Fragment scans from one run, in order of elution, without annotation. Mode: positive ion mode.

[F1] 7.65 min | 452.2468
97.1106	28
99.1257	44
101.1397	12
111.1488	21
113.0056	76
115.0525	19
123.0691	27
131.0679	13
139.0881	12
141.1232	19
157.0064	23
322.2330	19
378.2432	19
379.1631	13
381.2815	33
392.3608	25
393.3900	18
394.3457	30
406.3308	14
407.2458	24
416.3262	13
417.2452	33
418.2682	29
433.3102	20
434.2937	100
435.2475	87
437.3350	19
443.4533	16

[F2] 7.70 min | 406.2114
138.0911	5
204.1010	5
220.1073	9
221.1271	4
222.1236	5
225.0907	11
238.1548	7
277.1532	10
304.1643	71
306.1799	38
308.1965	5
322.1776	54
322.2108	100
335.2556	7
361.1252	11
388.2567	49

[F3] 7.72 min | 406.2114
227.1582	6
304.2101	60
305.2641	7
306.2849	16
322.2487	24
361.3240	5
388.2870	100
389.3185	30

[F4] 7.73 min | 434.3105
143.9029	6
151.0274	9
282.1354	7
310.0418	6
324.2497	7
350.2408	10
376.2586	100
434.3101	44

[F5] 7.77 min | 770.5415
197.0632	15
227.2020	27
235.1229	17
377.4183	13
379.4169	22
386.3100	18
393.4252	29
394.4354	37
395.3525	86
469.3692	15
538.8448	17
629.5261	25
635.3279	15
640.3419	12
649.4117	12
650.3935	21
651.2623	12
653.1327	13
712.4773	20
719.1813	25
734.6713	22
735.4739	34
740.5767	70
741.4193	17
744.4581	14
752.6062	78
753.5844	100
761.8380	78

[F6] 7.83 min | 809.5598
227.2890	20
323.2070	12
376.0942	14
398.2374	50
416.3420	19
423.1043	10
432.3192	13
433.2426	22
434.1916	100
543.3995	11
680.4501	11
712.6436	10
721.5881	10
723.5568	12
749.4838	31
750.3928	12
751.3857	20
763.4579	13
773.4094	19
774.4423	38
779.4716	19
780.2742	16
783.1564	13
791.6481	55
792.4656	74
793.5484	95
798.6604	12
800.7058	25

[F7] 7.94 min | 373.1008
187.1404	8
191.1445	6
237.1975	10
238.2706	9
239.2150	5
251.1537	6
255.2226	6
271.2198	9
284.9969	6
289.2596	8
290.1586	12
291.3046	11
299.2715	7
303.3196	10
309.3044	13
310.3403	11
313.2178	23
315.3416	8
316.3430	12
317.1408	59
327.3299	13
328.3298	9
331.1396	7
337.3044	15
341.2471	9
354.3315	19
355.2563	100
356.2325	32

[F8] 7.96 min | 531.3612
471.3369	16
501.2564	12
514.3034	100

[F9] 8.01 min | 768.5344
228.2569	5
277.2894	5
289.1801	5
376.3031	35
377.3399	31
378.3336	20
386.4184	5
391.3795	12
392.4233	15
393.3213	71
394.2119	100
457.3362	6
543.1437	8
575.0800	6
584.7468	5
586.4224	7
599.4178	6
603.4344	6
628.0953	7
693.5828	11
698.9388	5
711.3911	10
723.3528	12
735.4432	9
739.3939	9
741.3451	6
751.5948	30
752.4845	96

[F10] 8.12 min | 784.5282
376.2877	6
379.3264	6
392.2870	8
393.4076	15
398.2764	11
408.3610	10
409.2715	69
577.7544	14
597.0670	8
599.7459	16
635.3881	6
679.0013	6
679.8849	6
685.5524	9
697.5367	14
707.4893	6
715.7171	7
724.9521	6
725.6646	9
726.4766	6
749.6945	12
752.4970	8
755.0540	100
764.5394	7
766.5358	35
767.5403	43
768.4926	6
776.2155	13

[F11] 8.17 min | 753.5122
376.2888	58
377.2506	100
378.2251	59
736.5170	10

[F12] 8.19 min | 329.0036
98.9835	100
174.9915	12
176.9884	5

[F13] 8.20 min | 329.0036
174.9781	12
176.9615	5
199.0445	6
250.9687	53
252.9808	100
293.0880	4
310.2130	5
311.2360	8

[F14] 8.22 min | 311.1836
123.1252	5
138.1125	6
193.1541	11
195.1339	100
237.1420	26
253.2549	4
255.1682	11
265.3069	9
275.2527	10
293.2344	59
294.2375	5

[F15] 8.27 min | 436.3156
123.1467	8
324.1427	5
348.3973	5
349.3255	4
362.2650	6
373.3445	6
376.3788	16
377.3097	100
378.3703	20
387.2491	7
391.4763	11
400.4399	8
401.3811	6
417.3375	5
418.4641	52
419.2657	29

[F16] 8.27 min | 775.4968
398.2395	58
399.2430	100
400.2457	59

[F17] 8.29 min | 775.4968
398.2728	55
399.2576	100
400.2418	56

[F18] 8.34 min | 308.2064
115.0111	7
151.1356	4
193.1412	6
195.1547	22
207.1852	7
208.1810	5
221.1116	65
225.2325	6
235.1559	6
249.1726	6
251.2365	10
253.1543	100
263.2152	13
273.2408	13
277.1476	55
281.2726	5
291.2097	85

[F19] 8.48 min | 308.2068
207.1082	100
224.1595	50
225.1472	8
290.1897	20
291.1810	22

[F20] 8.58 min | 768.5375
184.2136	6
374.3851	8
375.2876	6
376.3123	10
377.3848	13
385.2947	7
392.2422	85
393.2657	100
467.3304	22
649.5686	5
668.5198	5
724.4692	4
732.7345	7
733.6464	10
738.4106	12
750.6007	20
751.5099	23
759.6235	9

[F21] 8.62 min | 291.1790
109.1388	5
123.1596	5
141.1624	4
149.1046	15
151.1600	7
169.1278	21
179.0056	23
207.2263	5
217.2610	5
221.2256	21
231.2211	5
233.2249	7
235.0833	100
245.1512	8
249.1380	4
255.2211	6
263.1043	8
273.1566	69
274.0513	4

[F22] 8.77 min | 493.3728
102.1102	86
380.3342	7
381.3492	20
391.3505	4
392.2309	100
419.3565	7
433.3638	8
435.2755	16
447.2621	5
448.3094	12
457.3470	5
463.3833	5
475.2335	54
476.2702	25

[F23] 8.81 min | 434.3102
123.1279	7
165.0695	5
202.1735	9
279.2785	6
332.3904	5
333.2556	5
334.7093	48
350.2392	24
371.2548	9
374.3690	5
376.2453	25
384.8493	23
388.3365	6
389.2906	17
392.3366	5
399.2212	6
402.4397	6
415.3535	10
416.3062	100
417.2634	34
425.9215	4
434.3082	40

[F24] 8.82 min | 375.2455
290.1858	5
292.2016	2
293.1857	6
302.1859	5
318.1804	4
358.2484	2
375.2462	100

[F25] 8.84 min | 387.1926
105.0693	13
175.0148	11
231.0773	8
275.0670	9
331.1292	100
387.1913	12

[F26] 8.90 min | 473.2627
283.1365	6
361.3389	5
371.2683	5
372.3073	8
387.2738	7
408.8395	15
417.3545	9
428.2739	4
454.6601	8
455.4238	16
456.3011	11
464.7916	100
465.4508	8

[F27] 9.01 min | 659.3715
255.2730	10
321.3331	12
383.2645	8
387.2319	8
411.2440	11
423.4284	13
505.4624	11
511.3781	10
520.4858	25
529.3393	19
541.5000	14
547.5424	84
559.6363	10
565.7440	8
567.4727	11
571.5059	8
585.6302	17
586.6589	10
599.4897	15
601.4479	28
616.4284	9
624.5595	10
627.4649	14
629.5016	23
641.4913	85
642.5421	100
645.1971	10
651.1361	14

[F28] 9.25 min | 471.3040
102.0925	7
277.2368	12
321.2097	5
359.2598	100
371.2472	12
385.1446	4
424.3235	7

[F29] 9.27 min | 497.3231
255.1781	8
265.1595	8
279.1405	5
283.3521	7
365.3502	9
367.3490	8
379.3171	7
381.3725	8
399.2881	10
409.4624	8
410.2997	100
423.4378	11
437.3331	31
439.4627	26
440.4990	6
441.3254	6
450.7254	6
451.4329	6
452.3668	18
460.7771	6
461.5497	11
463.4839	6
465.4301	11
467.3362	22
478.5572	7
479.4143	64
480.3450	36
488.7008	21

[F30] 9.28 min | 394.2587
308.1956	16
309.1992	47
310.2014	100
374.2425	5
376.2486	78
394.2588	87

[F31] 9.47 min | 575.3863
515.3010	23
557.6849	8
558.3644	100
559.3430	16

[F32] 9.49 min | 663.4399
121.0642	23
133.0853	42
140.1428	20
147.0799	12
165.0903	18
177.1113	8
209.1171	5
233.1890	43
277.2150	43
383.1381	9
439.2011	53
495.2630	100
524.3901	7
551.3257	22

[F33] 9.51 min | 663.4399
551.3677	5
603.3561	61
607.3610	30
646.3839	100

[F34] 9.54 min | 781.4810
219.2228	9
277.1951	5
309.1989	5
390.2501	100
392.3442	7
406.3914	5
523.3345	5
582.4016	5
665.9340	4
675.7156	5
707.3637	5
717.1857	7
723.7100	4
735.4191	6
736.5872	16
737.4277	4
743.3066	5
745.5212	6
746.5509	9
749.5180	9
751.2563	21
758.5889	5
763.5919	30
764.5309	26
765.5397	6
773.0478	7

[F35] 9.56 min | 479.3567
161.0359	9
163.0514	33
179.0459	24
193.0616	62
308.1958	33
367.0675	8
374.2418	19
392.2526	48
423.1316	100
447.1671	8

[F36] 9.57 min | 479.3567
392.2744	100
423.1388	36
447.2008	5

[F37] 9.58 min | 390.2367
223.0759	4
306.1969	100
307.1409	17
362.2562	6

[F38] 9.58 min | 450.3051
391.6631	5
392.2770	100
405.2181	9
432.3421	12
433.2203	9

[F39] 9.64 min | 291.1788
149.0739	10
151.0258	8
165.2109	4
169.1104	20
179.1083	30
207.2183	5
221.2527	17
233.1295	4
235.1012	100
245.3016	8
249.2030	7
255.2788	4
263.2776	4
273.2077	93

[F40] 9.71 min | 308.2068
102.0908	5
207.1121	100
224.1387	62
290.1860	7
291.1701	4

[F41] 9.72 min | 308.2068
207.0845	100
224.1359	45
225.1035	9
290.2213	19
291.1420	26

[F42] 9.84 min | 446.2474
428.3232	14
429.3033	100
437.8257	31

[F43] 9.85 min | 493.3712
102.1271	100

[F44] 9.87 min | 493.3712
102.1086	83
209.2247	5
375.2270	5
392.2337	100
393.0443	4
433.4147	9
435.3125	8
448.2469	14
457.3744	5
475.3184	39
476.3217	19
484.9203	6

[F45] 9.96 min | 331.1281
83.0602	5
149.1309	20
175.0311	24
177.0820	5
181.2066	6
191.1842	8
203.1232	8
209.2158	20
219.1749	7
227.0811	4
231.1039	18
233.1738	4
243.2697	5
247.1633	7
253.0938	5
257.2446	7
261.1069	6
271.0810	12
273.2018	8
275.0929	42
285.2428	13
287.2555	8
289.0601	6
295.2090	7
303.2973	15
313.1992	100
314.2412	11

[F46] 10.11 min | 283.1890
95.0849	17
109.1006	31
123.1163	31
135.0797	17
135.1163	12
137.1320	12
139.0748	13
149.0956	15
151.1474	21
153.0903	17
157.0490	13
163.1474	34
165.1631	56
177.1631	12
181.0851	19
181.1581	13
191.1423	17
195.1009	21
195.1371	49
205.1579	29
209.1528	68
227.0823	15
233.1528	37
247.1681	11
251.1631	26
265.1784	20
265.2151	31
283.1866	100

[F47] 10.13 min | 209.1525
95.1120	6
97.0641	6
109.0916	11
111.1050	6
121.0687	29
123.1440	15
125.0636	15
135.1467	17
139.0855	18
149.0887	27
151.0987	15
153.1817	20
165.1767	13
167.0494	14
181.1678	9
191.1289	100

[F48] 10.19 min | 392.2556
207.1123	6
308.1957	100
374.2425	43
392.2531	23

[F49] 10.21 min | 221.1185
151.0945	4
163.1303	6
165.0432	100
179.1029	6
193.0947	22
203.1242	29

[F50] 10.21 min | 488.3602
121.0643	44
133.0854	100
147.0800	14
165.0905	78
177.1115	33
191.1061	5
209.1165	36
233.1892	43
271.1530	12
277.2153	94
315.1790	12
321.2414	10
359.2050	93
471.3296	20

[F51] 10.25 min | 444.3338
93.0691	5
121.0642	100
133.0854	80
147.0799	20
165.0904	95
177.1115	12
209.1164	31
227.1268	7
233.1891	53
271.1529	7
277.2151	52
315.1788	52

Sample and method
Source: Homo sapiens
Acquired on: LTQ Orbitrap Velos
This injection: time: 36 h; method: lipidomics, positive mode, HSS T3 column, LTQ Orbitrap Velos; extract: MPLEx chloroform phase (lipids); material: primary human microvascular endothelial cells; treatment: icMERS-CoV infection
Project: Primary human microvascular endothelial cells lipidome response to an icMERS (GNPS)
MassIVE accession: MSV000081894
